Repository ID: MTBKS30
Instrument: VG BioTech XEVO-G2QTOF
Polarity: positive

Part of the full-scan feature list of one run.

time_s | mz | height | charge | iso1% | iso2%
308 | 1115.347 | 4.7e2 | - | - | -
308 | 333.097 | 4.2e2 | - | - | -
309 | 307.267 | 8.6e2 | - | - | -
309 | 1116.328 | 9.5e2 | 1 | 32 | -
309 | 463.174 | 7.7e2 | - | - | -
309 | 591.141 | 4.9e2 | - | - | -
309 | 219.171 | 4.9e2 | - | - | -
309 | 372.188 | 4.8e2 | - | - | -
309 | 177.164 | 4.3e2 | - | - | -
309 | 307.263 | 9.3e2 | - | - | -
309 | 642.186 | 1.2e3 | - | - | -
309 | 201.163 | 5.5e2 | - | - | -
309 | 623.142 | 5.2e2 | - | - | -
309 | 538.217 | 5.0e2 | - | - | -
309 | 163.038 | 5.1e2 | - | - | -
309 | 550.215 | 4.6e2 | - | - | -
309 | 565.200 | 1.4e3 | - | - | -
309 | 613.202 | 5.2e2 | 1 | 55 | -
309 | 209.155 | 4.4e2 | - | - | -
310 | 177.055 | 5.7e2 | - | - | -
310 | 818.280 | 4.9e2 | 1 | 64 | -
310 | 650.183 | 5.7e2 | - | - | -
310 | 493.186 | 5.1e2 | - | - | -
310 | 537.217 | 1.4e3 | - | - | -
310 | 111.020 | 4.3e2 | - | - | -
310 | 1256.384 | 6.7e2 | 1 | 86 | -
310 | 1115.336 | 5.5e2 | - | - | -
310 | 626.256 | 5.1e2 | - | - | -
310 | 158.961 | 4.7e2 | - | - | -
310 | 565.214 | 4.8e2 | - | - | -
310 | 201.166 | 4.8e2 | - | - | -
310 | 590.127 | 4.4e2 | - | - | -
310 | 645.239 | 6.4e2 | - | - | -
311 | 645.257 | 7.8e2 | - | - | -
311 | 463.175 | 4.3e2 | - | - | -
311 | 565.194 | 6.9e2 | - | - | -
311 | 625.158 | 4.2e2 | - | - | -
311 | 527.186 | 6.1e2 | - | - | -
311 | 648.193 | 1.0e3 | - | - | -
311 | 589.145 | 9.6e2 | - | - | -
311 | 201.162 | 5.7e2 | - | - | -
311 | 512.191 | 5.5e2 | - | - | -
311 | 645.252 | 1.2e3 | - | - | -
312 | 537.212 | 6.4e2 | - | - | -
312 | 611.183 | 1.3e3 | 1 | 27 | -
312 | 1017.374 | 8.1e2 | - | - | -
312 | 439.284 | 1.2e3 | 1 | 33 | -
312 | 1018.369 | 8.6e2 | - | - | -
313 | 323.258 | 9.1e2 | 1 | 31 | -
313 | 1117.327 | 6.3e2 | - | - | -
314 | 547.227 | 4.9e2 | - | - | -
314 | 305.248 | 1.5e3 | - | - | -
314 | 530.211 | 9.8e2 | 1 | 24 | -
314 | 484.200 | 6.6e2 | - | - | -
314 | 598.196 | 6.1e2 | - | - | -
314 | 1118.339 | 4.8e2 | - | - | -
314 | 881.300 | 4.3e2 | - | - | -
314 | 1117.360 | 5.8e2 | - | - | -
314 | 1218.299 | 4.3e2 | - | - | -
314 | 341.271 | 5.2e2 | - | - | -
314 | 642.188 | 4.3e2 | - | - | -
314 | 135.117 | 5.4e2 | - | - | -
314 | 1155.379 | 4.6e2 | 1 | 55 | -
314 | 563.186 | 4.5e2 | - | - | -
314 | 647.257 | 5.9e2 | - | - | -
314 | 339.253 | 5.5e2 | - | - | -
314 | 1117.346 | 7.4e2 | - | - | -
314 | 439.290 | 4.7e2 | - | - | -
315 | 632.209 | 7.7e2 | - | - | -
315 | 573.152 | 6.4e2 | 1 | 37 | -
315 | 491.162 | 5.0e2 | - | - | -
315 | 762.276 | 1.1e3 | - | - | -
315 | 1119.334 | 8.2e2 | - | - | -
315 | 1120.364 | 7.6e2 | 1 | 30 | -
315 | 573.142 | 8.1e2 | - | - | -
315 | 1218.333 | 8.0e2 | - | - | -
315 | 1217.302 | 9.2e2 | - | - | -
316 | 594.158 | 1.4e3 | - | - | -
316 | 723.364 | 6.9e2 | - | - | -
316 | 646.258 | 5.7e2 | - | - | -
316 | 287.238 | 9.2e2 | - | - | -
316 | 475.175 | 7.9e2 | 1 | 50 | -
316 | 627.167 | 5.8e2 | - | - | -
316 | 1217.318 | 1.4e3 | 1 | 62 | -
316 | 1140.369 | 8.0e2 | 1 | 19 | -
316 | 763.262 | 6.5e2 | - | - | -
316 | 1039.404 | 5.4e2 | 1 | 47 | -
316 | 762.254 | 7.6e2 | - | - | -
316 | 219.173 | 4.5e2 | - | - | -
316 | 177.055 | 7.3e2 | - | - | -
316 | 449.290 | 4.2e2 | - | - | -
316 | 467.170 | 9.4e2 | - | - | -
316 | 163.038 | 5.7e2 | - | - | -
316 | 288.243 | 4.4e2 | - | - | -
317 | 484.206 | 1.2e3 | - | - | -
317 | 345.155 | 6.7e2 | - | - | -
317 | 449.195 | 6.5e2 | - | - | -
317 | 692.231 | 5.9e2 | - | - | -
317 | 1119.377 | 4.5e2 | - | - | -
317 | 319.227 | 4.5e2 | - | - | -
